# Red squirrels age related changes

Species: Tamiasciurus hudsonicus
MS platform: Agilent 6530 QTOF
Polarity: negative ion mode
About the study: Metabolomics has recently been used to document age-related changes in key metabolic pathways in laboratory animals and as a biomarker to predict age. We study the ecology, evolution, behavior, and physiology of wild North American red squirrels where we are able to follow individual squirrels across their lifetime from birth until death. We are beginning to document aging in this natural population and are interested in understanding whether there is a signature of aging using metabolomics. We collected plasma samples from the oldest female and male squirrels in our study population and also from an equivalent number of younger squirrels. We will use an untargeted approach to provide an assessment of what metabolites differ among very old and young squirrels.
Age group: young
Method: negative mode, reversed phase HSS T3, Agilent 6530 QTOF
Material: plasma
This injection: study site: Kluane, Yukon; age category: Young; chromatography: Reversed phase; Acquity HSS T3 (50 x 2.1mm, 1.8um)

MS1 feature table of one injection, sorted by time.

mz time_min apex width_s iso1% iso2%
331.180 17.35 1.7e3 3 - -
391.232 17.37 3.4e3 9 26 -
349.200 17.39 2.3e3 8 24 -
495.259 17.40 3.3e3 6 - -
497.276 17.40 3.1e3 7 - -
426.226 17.41 2.4e3 5 - -
298.184 17.42 7.7e3 5 24 -
177.165 17.42 3.0e3 4 - -
360.173 17.42 1.9e3 13 - -
676.337 17.43 3.8e3 15 43 17
175.023 17.43 3.0e3 39 - -
334.163 17.43 2.4e3 7 - -
359.171 17.44 1.1e4 10 21 -
423.166 17.44 3.9e3 6 - -
293.086 17.44 1.8e3 5 - -
644.309 17.45 3.2e3 5 43 -
427.229 17.45 2.5e3 6 29 -
309.170 17.46 9.1e3 5 17 -
417.213 17.46 4.4e3 7 24 -
323.110 17.48 2.8e3 6 16 -
245.092 17.49 8.2e3 5 14 32
375.275 17.49 5.1e3 4 23 -
223.110 17.49 3.7e3 5 14 35
141.128 17.49 3.2e3 6 - -
270.056 17.49 3.1e3 4 28 -
429.212 17.49 3.0e3 6 28 25
311.999 17.49 2.3e3 5 - -
313.996 17.49 1.7e3 5 - -
523.256 17.49 5.7e3 6 31 16
397.256 17.49 5.0e3 4 - -
413.218 17.49 3.8e3 5 22 -
317.093 17.49 2.3e3 6 - -
317.233 17.51 2.0e3 5 18 -
285.207 17.52 5.9e3 6 24 -
653.289 17.53 3.0e3 8 37 13
207.052 17.53 1.8e3 94 - -
391.233 17.54 6.5e3 5 23 -
625.357 17.55 1.8e3 8 43 -
415.233 17.56 6.2e3 5 23 -
331.181 17.56 1.7e3 4 - -
